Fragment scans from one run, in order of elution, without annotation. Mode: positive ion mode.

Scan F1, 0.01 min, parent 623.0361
{(289.944, 4);(331.954, 8);(351.962, 5);(393.972, 14);(413.976, 9);(415.974, 10);(455.989, 14);(457.984, 4);(475.996, 14);(477.989, 28);(540.008, 78);(541.008, 9);(558.016, 24);(623.032, 100)}

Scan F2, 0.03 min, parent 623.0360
{(331.954, 7);(351.959, 7);(393.971, 16);(413.978, 8);(415.973, 12);(455.988, 14);(457.983, 4);(475.994, 16);(477.990, 31);(478.989, 4);(540.006, 85);(541.009, 9);(558.016, 28);(623.032, 100)}

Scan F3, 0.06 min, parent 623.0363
{(331.953, 7);(351.960, 6);(393.970, 16);(413.975, 7);(415.973, 11);(455.987, 17);(457.980, 4);(475.993, 19);(477.990, 34);(478.984, 4);(540.006, 81);(541.010, 11);(558.017, 25);(623.032, 100)}

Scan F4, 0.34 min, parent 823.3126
{(143.070, 2);(420.138, 15);(423.148, 100);(424.151, 17);(425.153, 5)}

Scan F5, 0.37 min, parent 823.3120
{(143.070, 2);(420.138, 19);(421.141, 3);(423.147, 100);(424.151, 19);(425.154, 4)}

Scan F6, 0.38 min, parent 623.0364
{(330.108, 6);(331.955, 6);(393.969, 11);(413.978, 9);(415.971, 9);(420.139, 21);(423.148, 13);(455.987, 16);(475.992, 13);(477.988, 29);(540.006, 79);(541.006, 11);(558.016, 23);(623.030, 100)}

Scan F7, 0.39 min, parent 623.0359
{(331.952, 6);(351.959, 6);(393.973, 9);(413.976, 8);(415.975, 7);(420.136, 7);(423.147, 11);(455.988, 12);(475.996, 10);(477.989, 23);(540.006, 70);(541.010, 8);(558.016, 22);(623.031, 100)}

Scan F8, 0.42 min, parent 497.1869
{(261.095, 50);(335.045, 6);(405.137, 11);(497.184, 100)}

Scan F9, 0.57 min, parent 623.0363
{(289.943, 5);(331.954, 6);(351.960, 6);(393.971, 15);(413.978, 8);(415.971, 13);(455.987, 13);(457.978, 4);(475.994, 19);(477.989, 30);(540.006, 87);(541.011, 11);(558.017, 29);(623.031, 100)}

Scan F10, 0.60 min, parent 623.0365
{(331.952, 6);(351.961, 6);(353.954, 5);(393.970, 16);(413.977, 8);(415.973, 10);(455.987, 16);(457.986, 4);(475.993, 16);(477.989, 31);(540.006, 77);(541.009, 10);(558.017, 25);(623.032, 100)}

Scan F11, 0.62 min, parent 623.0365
{(289.943, 4);(331.953, 4);(351.959, 5);(393.970, 14);(413.978, 9);(415.975, 11);(455.987, 12);(457.985, 5);(475.995, 14);(477.989, 28);(540.006, 81);(541.005, 8);(558.017, 26);(623.032, 100)}

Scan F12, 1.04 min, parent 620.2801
{(269.934, 4);(289.943, 5);(331.955, 7);(393.972, 18);(413.978, 10);(415.971, 12);(455.987, 18);(457.986, 4);(475.991, 21);(477.989, 35);(540.006, 100);(541.009, 12);(558.017, 25);(559.018, 5)}

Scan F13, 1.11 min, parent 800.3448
{(143.072, 100);(144.071, 20);(203.093, 50);(221.101, 66);(222.108, 52);(330.108, 31);(411.133, 20)}

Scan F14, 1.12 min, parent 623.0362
{(289.945, 6);(331.954, 11);(351.960, 7);(353.957, 5);(393.970, 13);(413.976, 9);(415.971, 12);(455.987, 14);(475.995, 17);(477.989, 30);(540.006, 92);(541.009, 10);(558.016, 29);(623.033, 100)}

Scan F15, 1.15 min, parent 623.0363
{(331.956, 7);(351.961, 6);(393.969, 16);(413.977, 7);(415.970, 10);(455.986, 16);(475.994, 18);(477.988, 30);(478.987, 4);(540.006, 84);(541.007, 10);(558.017, 24);(623.031, 100)}

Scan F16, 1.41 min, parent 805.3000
{(143.069, 4);(203.092, 6);(411.132, 9);(644.003, 4);(805.292, 100)}

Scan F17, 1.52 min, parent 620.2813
{(289.943, 5);(331.954, 12);(351.959, 8);(393.969, 20);(413.978, 12);(415.974, 12);(455.988, 20);(457.981, 5);(475.993, 21);(477.990, 45);(540.006, 100);(541.010, 10);(558.018, 35);(559.014, 5)}

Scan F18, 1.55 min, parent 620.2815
{(331.954, 7);(351.957, 7);(353.955, 5);(393.970, 19);(413.978, 14);(415.971, 14);(455.987, 13);(457.985, 6);(475.993, 18);(477.989, 41);(540.006, 100);(541.012, 12);(558.016, 32);(559.018, 4)}

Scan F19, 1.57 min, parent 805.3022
{(143.069, 13);(145.050, 6);(411.122, 6);(412.137, 5);(423.154, 5);(481.183, 5);(805.298, 100)}

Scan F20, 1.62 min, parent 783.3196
{(85.028, 8);(97.029, 31);(113.062, 6);(127.036, 6);(143.069, 100);(144.073, 17);(145.049, 14);(163.058, 6);(185.081, 22);(186.086, 6);(203.091, 70);(204.095, 10);(221.102, 36);(383.156, 10)}

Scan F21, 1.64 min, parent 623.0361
{(331.955, 6);(351.958, 5);(353.955, 4);(393.972, 15);(413.977, 9);(415.972, 14);(455.988, 13);(457.986, 6);(475.993, 17);(477.990, 31);(540.007, 84);(541.011, 8);(558.016, 26);(623.032, 100)}

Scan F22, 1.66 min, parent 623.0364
{(331.954, 7);(351.960, 6);(393.973, 12);(413.974, 11);(415.976, 12);(455.988, 17);(457.981, 4);(475.995, 19);(477.989, 33);(540.006, 83);(541.007, 8);(558.016, 24);(559.021, 4);(623.032, 100)}

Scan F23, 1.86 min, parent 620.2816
{(289.944, 6);(331.952, 9);(351.963, 6);(393.974, 14);(413.973, 10);(415.973, 10);(455.989, 17);(457.979, 4);(475.995, 19);(477.988, 34);(540.006, 100);(541.011, 14);(558.018, 33);(559.022, 5)}

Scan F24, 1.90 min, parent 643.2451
{(240.073, 3);(260.099, 2);(330.109, 6);(423.142, 6);(463.183, 3);(464.194, 2);(602.022, 2);(643.242, 100)}

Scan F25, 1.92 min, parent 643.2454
{(266.827, 1);(330.107, 11);(463.183, 2);(583.216, 1);(602.008, 2);(643.243, 100)}

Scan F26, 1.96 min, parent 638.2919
{(97.027, 11);(143.070, 25);(203.091, 48);(221.098, 13);(300.093, 15);(321.100, 42);(330.106, 100);(331.105, 16)}

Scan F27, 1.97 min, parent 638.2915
{(97.031, 16);(143.071, 33);(144.074, 8);(185.083, 20);(203.093, 8);(221.104, 10);(231.076, 8);(300.094, 10);(321.107, 10);(330.105, 100);(423.147, 16)}

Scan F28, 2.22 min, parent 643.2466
{(97.028, 1);(240.077, 1);(249.079, 1);(300.095, 2);(321.100, 3);(330.108, 19);(331.111, 2);(332.102, 1);(463.180, 1);(523.199, 1);(583.223, 2);(625.230, 2);(626.228, 1);(643.242, 100)}

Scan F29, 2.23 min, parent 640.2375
{(97.029, 3);(117.056, 2);(143.070, 25);(173.083, 3);(185.081, 5);(203.092, 16);(221.102, 15);(321.102, 2);(330.107, 100);(331.109, 5);(332.100, 3);(441.199, 2);(640.236, 15)}

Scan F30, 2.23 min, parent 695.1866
{(143.070, 3);(217.039, 6);(307.046, 5);(319.067, 3);(423.108, 3);(463.114, 5);(481.126, 5);(539.165, 100);(540.167, 19);(597.120, 3);(623.042, 4);(643.243, 11);(644.236, 5);(695.180, 4)}

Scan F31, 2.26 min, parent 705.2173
{(143.071, 6);(203.093, 6);(319.073, 5);(403.109, 8);(423.138, 5);(465.118, 5);(539.165, 100);(540.167, 26);(541.170, 8);(555.133, 9);(643.240, 58);(644.020, 8);(644.240, 33);(645.253, 8)}

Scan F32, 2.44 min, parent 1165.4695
{(143.070, 49);(145.049, 4);(163.060, 3);(185.083, 6);(203.092, 34);(221.101, 100);(222.106, 14);(223.106, 3);(325.113, 9);(383.155, 75);(384.156, 14);(441.197, 11);(545.207, 9);(603.254, 8)}

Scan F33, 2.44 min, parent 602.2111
{(85.030, 4);(143.070, 25);(185.079, 6);(203.091, 10);(292.080, 3);(301.088, 6);(321.104, 6);(330.110, 4);(381.120, 5);(402.127, 7);(411.134, 22);(412.138, 5);(512.176, 5);(602.207, 100)}

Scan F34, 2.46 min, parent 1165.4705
{(97.028, 3);(143.070, 42);(144.075, 4);(185.081, 7);(203.092, 30);(204.094, 5);(221.102, 100);(222.105, 19);(325.113, 10);(383.155, 49);(384.158, 13);(441.196, 12);(545.206, 9);(603.252, 5)}

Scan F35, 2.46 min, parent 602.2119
{(97.027, 8);(143.070, 45);(144.075, 7);(161.079, 10);(185.082, 7);(203.091, 19);(221.104, 7);(301.086, 13);(321.099, 18);(402.125, 14);(411.135, 43);(512.180, 8);(512.676, 7);(602.210, 100)}

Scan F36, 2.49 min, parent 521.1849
{(99.043, 6);(220.061, 6);(240.076, 9);(249.079, 9);(300.098, 17);(301.088, 23);(319.072, 8);(321.101, 67);(322.105, 8);(330.108, 26);(431.149, 14);(431.651, 6);(481.125, 11);(521.182, 100)}

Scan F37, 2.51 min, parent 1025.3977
{(185.081, 3);(203.090, 5);(221.101, 5);(325.114, 4);(383.152, 6);(441.195, 3);(521.179, 5);(521.673, 4);(643.250, 10);(783.332, 3);(805.303, 5);(937.284, 3);(1022.900, 4);(1025.388, 100)}

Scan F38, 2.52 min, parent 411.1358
{(111.044, 9);(181.044, 9);(211.055, 41);(220.060, 39);(229.064, 33);(240.074, 10);(283.077, 9);(292.081, 61);(301.087, 100);(302.088, 11);(319.074, 10);(321.106, 12);(330.104, 11);(411.131, 12)}

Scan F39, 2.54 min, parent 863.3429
{(97.028, 6);(143.071, 20);(185.088, 5);(203.093, 7);(221.096, 11);(325.108, 5);(521.180, 5);(555.145, 5);(643.244, 11);(644.248, 5);(701.214, 7);(805.286, 6);(806.291, 5);(863.340, 100)}

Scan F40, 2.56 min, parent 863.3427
{(97.027, 5);(143.071, 23);(185.081, 6);(203.094, 13);(221.105, 11);(243.085, 14);(347.098, 4);(405.141, 5);(585.198, 4);(602.212, 4);(643.243, 8);(701.214, 5);(863.336, 100)}

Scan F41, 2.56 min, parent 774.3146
{(97.028, 12);(113.061, 9);(143.070, 37);(144.076, 9);(145.051, 6);(185.084, 12);(203.091, 52);(204.097, 7);(221.102, 100);(222.106, 7);(279.142, 7);(325.109, 11);(383.158, 33);(384.158, 12)}

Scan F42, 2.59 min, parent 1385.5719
{(143.070, 24);(203.091, 18);(221.102, 100);(222.107, 7);(279.144, 27);(383.156, 87);(384.156, 16);(441.196, 29);(443.203, 8);(545.202, 44);(603.251, 36);(604.256, 15);(765.300, 11);(863.323, 8)}

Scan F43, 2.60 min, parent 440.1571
{(85.028, 11);(143.071, 13);(220.057, 12);(229.062, 7);(240.076, 43);(249.081, 33);(291.094, 11);(300.097, 15);(321.102, 25);(330.106, 100);(331.111, 8);(350.123, 37);(359.122, 6);(440.154, 57)}

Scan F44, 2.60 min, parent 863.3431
{(143.071, 4);(145.047, 1);(203.093, 3);(221.100, 4);(222.103, 2);(243.085, 3);(279.144, 2);(347.139, 2);(440.152, 10);(440.668, 3);(441.160, 2);(521.182, 1);(643.247, 2);(863.337, 100)}

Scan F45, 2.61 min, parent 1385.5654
{(143.071, 19);(203.088, 7);(221.102, 90);(222.105, 11);(279.144, 23);(325.111, 8);(383.156, 100);(384.158, 18);(441.196, 36);(545.209, 19);(603.251, 27);(604.252, 9);(765.300, 19);(863.339, 8)}

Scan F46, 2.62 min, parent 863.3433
{(97.029, 1);(143.069, 5);(185.082, 2);(203.090, 4);(221.100, 3);(243.083, 1);(279.144, 2);(325.116, 1);(383.149, 2);(440.154, 12);(440.658, 4);(441.166, 2);(521.185, 2);(863.337, 100)}

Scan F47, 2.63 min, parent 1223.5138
{(143.071, 53);(185.079, 18);(203.092, 47);(221.102, 100);(222.105, 15);(279.145, 51);(325.116, 9);(383.156, 82);(384.157, 17);(385.163, 7);(441.195, 60);(442.193, 8);(545.205, 15);(603.249, 14)}

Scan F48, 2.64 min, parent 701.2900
{(85.031, 4);(99.046, 4);(143.070, 15);(145.049, 4);(203.092, 10);(243.083, 10);(244.090, 4);(585.207, 4);(644.016, 4);(684.265, 3);(701.283, 100)}

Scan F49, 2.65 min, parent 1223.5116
{(85.028, 5);(143.071, 49);(185.081, 16);(203.091, 37);(221.102, 100);(222.105, 15);(279.144, 31);(325.117, 6);(383.155, 58);(384.156, 9);(441.194, 36);(442.199, 14);(545.209, 6);(603.248, 13)}

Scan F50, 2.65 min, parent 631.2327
{(300.098, 7);(312.090, 5);(321.103, 6);(330.107, 10);(383.115, 8);(410.153, 9);(411.130, 7);(431.152, 10);(440.158, 11);(440.660, 9);(521.184, 16);(541.692, 5);(550.186, 6);(631.228, 100)}

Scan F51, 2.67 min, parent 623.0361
{(331.955, 8);(351.960, 6);(393.971, 16);(413.978, 9);(415.973, 10);(455.987, 15);(457.982, 5);(475.992, 14);(477.991, 28);(478.994, 5);(540.007, 88);(541.010, 8);(558.016, 27);(623.032, 100)}

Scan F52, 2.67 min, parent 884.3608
{(85.029, 10);(143.069, 43);(185.080, 11);(203.090, 31);(221.103, 100);(222.104, 8);(279.145, 16);(325.109, 7);(383.154, 67);(384.162, 19);(441.195, 20);(442.212, 8);(545.202, 11);(603.254, 9)}

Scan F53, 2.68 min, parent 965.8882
{(97.028, 14);(143.069, 54);(185.081, 12);(203.088, 36);(221.102, 92);(222.101, 9);(279.145, 17);(325.116, 31);(383.155, 100);(441.196, 35);(545.208, 19);(603.250, 8);(707.264, 14);(765.310, 11)}

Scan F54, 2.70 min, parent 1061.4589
{(113.058, 13);(143.071, 100);(145.047, 7);(185.082, 25);(203.091, 69);(204.095, 6);(221.102, 94);(279.143, 36);(325.113, 6);(383.153, 21);(384.162, 6);(441.196, 20);(442.199, 7);(863.344, 9)}

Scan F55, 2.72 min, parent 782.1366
{(143.073, 5);(144.081, 100);(145.083, 5);(146.085, 3);(161.108, 32);(243.087, 4);(254.118, 3);(326.124, 6);(482.228, 4);(482.509, 3);(606.189, 3);(622.027, 21)}

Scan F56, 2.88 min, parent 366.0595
{(123.042, 12);(151.025, 13);(155.017, 15);(164.046, 21);(165.055, 59);(180.010, 12);(184.005, 31);(185.012, 49);(272.053, 35);(273.058, 18);(305.034, 100);(306.038, 23);(319.050, 13);(347.047, 15)}

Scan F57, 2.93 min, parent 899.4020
{(97.029, 11);(127.040, 8);(143.070, 100);(144.072, 7);(155.072, 9);(161.081, 15);(179.090, 13);(185.080, 25);(203.092, 40);(221.104, 15);(243.122, 25);(261.134, 7);(279.144, 33);(383.157, 8)}

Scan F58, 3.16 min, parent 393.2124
{(70.067, 7);(86.097, 8);(97.078, 5);(102.054, 5);(116.073, 6);(120.080, 6);(123.088, 5);(129.107, 5);(136.074, 7);(216.088, 12);(240.086, 9);(335.185, 5);(393.210, 100)}

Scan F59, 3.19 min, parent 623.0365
{(289.942, 4);(331.958, 5);(351.963, 5);(393.970, 14);(413.977, 8);(415.971, 9);(455.986, 13);(457.987, 4);(475.994, 14);(477.988, 27);(540.006, 86);(541.009, 10);(558.016, 26);(623.031, 100)}

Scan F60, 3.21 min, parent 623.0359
{(331.954, 9);(351.954, 5);(353.958, 5);(393.971, 14);(413.975, 8);(415.973, 11);(455.986, 16);(475.994, 17);(477.988, 33);(540.005, 91);(541.007, 10);(558.016, 28);(559.016, 4);(623.032, 100)}

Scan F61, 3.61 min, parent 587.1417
{(89.060, 21);(143.029, 7);(245.094, 6);(313.075, 12);(365.059, 7);(369.026, 9);(371.054, 7);(397.098, 7);(455.094, 62);(456.095, 11);(467.092, 20);(468.100, 9);(558.024, 9);(587.140, 100)}

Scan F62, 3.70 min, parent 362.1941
{(89.060, 23);(95.083, 15);(208.055, 11);(229.036, 11);(301.147, 11);(343.159, 13);(359.691, 14);(362.189, 100)}

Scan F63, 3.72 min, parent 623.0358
{(289.943, 4);(331.958, 5);(351.958, 5);(393.970, 15);(413.978, 9);(415.973, 11);(455.988, 11);(457.983, 5);(475.996, 16);(477.990, 28);(540.005, 77);(541.007, 8);(558.018, 22);(623.034, 100)}

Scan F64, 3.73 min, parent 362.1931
{(102.020, 19);(177.112, 24);(239.108, 24);(320.896, 20);(362.189, 100)}

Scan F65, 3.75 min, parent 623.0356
{(331.955, 6);(351.959, 6);(353.957, 4);(393.972, 18);(413.977, 9);(415.971, 10);(455.987, 14);(457.985, 6);(475.994, 13);(477.991, 36);(540.007, 81);(541.009, 6);(558.019, 28);(623.032, 100)}

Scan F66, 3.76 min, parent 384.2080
{(133.084, 100);(136.111, 65)}

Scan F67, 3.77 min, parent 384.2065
{(67.016, 4);(89.060, 9);(133.086, 10);(181.005, 3);(265.085, 3);(297.119, 3);(323.094, 3);(368.142, 3);(381.691, 3);(382.196, 8);(382.268, 3);(384.204, 100)}

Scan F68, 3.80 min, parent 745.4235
{(284.086, 4);(745.421, 100)}

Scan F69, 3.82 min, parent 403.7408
{(89.060, 100);(133.086, 83);(144.077, 31);(166.088, 25);(167.072, 19);(176.033, 15);(177.110, 47);(221.136, 16);(265.162, 22);(341.100, 20);(381.699, 21)}

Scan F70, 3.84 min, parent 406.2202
{(89.060, 8);(132.079, 5);(133.085, 7);(177.110, 8);(278.208, 4);(321.863, 4);(403.716, 6);(406.217, 100)}

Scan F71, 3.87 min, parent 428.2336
{(82.944, 2);(89.061, 5);(122.065, 2);(133.087, 3);(144.076, 5);(177.113, 3);(188.104, 2);(286.102, 1);(403.200, 3);(408.211, 1);(425.221, 4);(425.730, 4);(426.226, 4);(428.230, 100)}

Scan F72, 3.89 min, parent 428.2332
{(89.061, 6);(133.086, 6);(144.078, 7);(166.089, 3);(177.112, 3);(221.134, 4);(308.070, 2);(383.065, 2);(425.222, 10);(425.722, 3);(428.230, 100)}

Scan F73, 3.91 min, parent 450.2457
{(89.060, 4);(117.090, 1);(133.087, 3);(144.077, 5);(166.088, 2);(177.111, 2);(221.137, 2);(287.056, 1);(391.680, 1);(425.217, 1);(447.236, 8);(447.738, 5);(448.733, 1);(450.243, 100)}

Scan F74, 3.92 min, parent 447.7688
{(86.098, 21);(89.060, 65);(122.062, 13);(133.084, 100);(134.090, 26);(144.080, 42);(177.110, 63);(221.139, 25);(269.045, 12);(320.197, 21);(321.207, 45);(322.212, 24);(425.730, 16);(445.278, 51)}

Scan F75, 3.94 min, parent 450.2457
{(89.059, 6);(124.078, 4);(133.085, 18);(177.112, 5);(188.104, 4);(222.148, 2);(265.169, 2);(287.057, 2);(303.051, 5);(432.769, 2);(447.240, 7);(447.734, 5);(450.244, 100)}

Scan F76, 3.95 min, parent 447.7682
{(73.029, 28);(80.054, 12);(87.045, 13);(89.060, 100);(102.068, 36);(111.072, 11);(124.078, 19);(133.087, 89);(155.097, 14);(177.112, 45);(273.163, 15);(299.107, 11);(303.049, 59);(445.290, 16)}

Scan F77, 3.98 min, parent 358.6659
{(110.059, 7);(122.059, 19);(124.076, 100);(125.078, 10);(204.063, 16);(206.043, 6);(221.064, 7);(227.089, 6);(257.098, 6);(271.062, 7);(296.119, 8);(304.099, 7);(305.104, 29);(357.142, 8)}

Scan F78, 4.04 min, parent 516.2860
{(89.060, 4);(133.086, 4);(139.007, 1);(144.076, 5);(166.091, 3);(177.113, 2);(188.104, 2);(265.166, 1);(394.220, 1);(513.275, 4);(513.771, 2);(514.280, 1);(516.283, 100)}

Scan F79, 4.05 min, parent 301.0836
{(78.034, 11);(97.065, 4);(106.030, 34);(111.081, 4);(122.063, 4);(124.039, 100);(125.044, 6);(180.105, 4);(185.052, 5);(229.059, 8);(243.108, 4)}

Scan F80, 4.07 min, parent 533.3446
{(89.059, 83);(122.063, 20);(124.076, 13);(133.086, 100);(144.078, 88);(166.091, 47);(177.113, 67);(188.100, 13);(210.114, 17);(213.126, 13);(221.137, 24);(232.129, 49);(265.164, 13);(450.196, 26)}

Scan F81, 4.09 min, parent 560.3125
{(89.060, 3);(133.087, 4);(144.078, 5);(166.091, 5);(177.112, 2);(188.101, 2);(210.115, 2);(221.140, 1);(232.130, 1);(525.287, 1);(557.301, 3);(557.801, 2);(558.310, 1);(560.310, 100)}

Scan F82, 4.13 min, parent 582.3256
{(89.059, 3);(131.068, 1);(133.086, 7);(134.089, 1);(144.078, 6);(166.090, 6);(177.110, 4);(188.105, 3);(210.117, 2);(221.136, 1);(232.130, 1);(579.312, 3);(579.814, 2);(582.322, 100)}

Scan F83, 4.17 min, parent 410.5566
{(89.059, 54);(124.079, 37);(133.087, 50);(134.085, 33);(140.069, 29);(223.104, 32);(268.189, 30);(347.160, 37);(371.167, 32);(378.210, 30);(408.876, 100)}

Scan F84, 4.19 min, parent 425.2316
{(110.069, 7);(166.100, 7);(196.080, 7);(220.108, 7);(233.070, 7);(235.086, 8);(339.132, 7);(365.152, 7);(366.139, 7);(378.291, 7);(391.168, 7);(423.224, 100);(425.226, 45)}

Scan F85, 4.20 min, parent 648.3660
{(89.060, 6);(133.086, 10);(144.078, 11);(166.092, 12);(177.115, 5);(188.105, 6);(210.118, 4);(221.138, 2);(232.132, 2);(254.145, 2);(645.353, 3);(645.876, 2);(646.387, 2);(648.369, 100)}

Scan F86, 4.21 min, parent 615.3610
{(89.060, 45);(131.074, 6);(133.087, 100);(144.078, 33);(166.092, 25);(177.114, 44);(178.116, 7);(188.106, 22);(210.119, 28);(221.141, 22);(232.132, 11);(265.168, 9);(437.241, 7);(612.328, 6)}

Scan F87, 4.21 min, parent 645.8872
{(89.061, 57);(133.087, 100);(144.078, 29);(155.102, 9);(166.091, 78);(177.114, 39);(188.106, 67);(210.118, 39);(221.141, 27);(232.131, 24);(254.147, 23);(637.371, 13);(644.016, 61);(645.885, 26)}

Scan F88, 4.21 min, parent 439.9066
{(89.061, 17);(125.094, 6);(133.086, 32);(144.080, 25);(177.115, 11);(188.102, 16);(262.132, 7);(309.189, 7);(375.200, 6);(419.248, 6);(424.225, 6);(437.901, 56);(438.237, 47);(439.908, 100)}

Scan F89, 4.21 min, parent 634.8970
{(89.061, 43);(133.087, 100);(144.079, 34);(155.103, 12);(166.092, 39);(177.114, 54);(178.121, 7);(188.106, 20);(199.127, 8);(210.118, 19);(221.140, 30);(232.134, 19);(243.157, 6);(265.171, 10)}

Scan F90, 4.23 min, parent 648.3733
{(87.045, 4);(89.062, 22);(102.069, 9);(124.083, 11);(133.089, 47);(134.091, 4);(144.079, 9);(146.098, 5);(155.103, 8);(166.094, 9);(177.116, 26);(188.107, 9);(221.141, 7);(648.376, 100)}

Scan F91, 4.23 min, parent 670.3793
{(89.062, 59);(133.089, 81);(144.080, 87);(166.093, 100);(177.115, 44);(188.108, 79);(210.121, 65);(221.144, 20);(232.134, 43);(254.150, 17);(276.163, 39);(659.402, 38);(667.904, 44);(668.397, 28)}

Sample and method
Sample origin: Homo sapiens
Mass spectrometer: maXis
Run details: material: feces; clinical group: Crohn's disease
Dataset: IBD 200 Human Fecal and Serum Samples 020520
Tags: human, fecal, IBD
MassIVE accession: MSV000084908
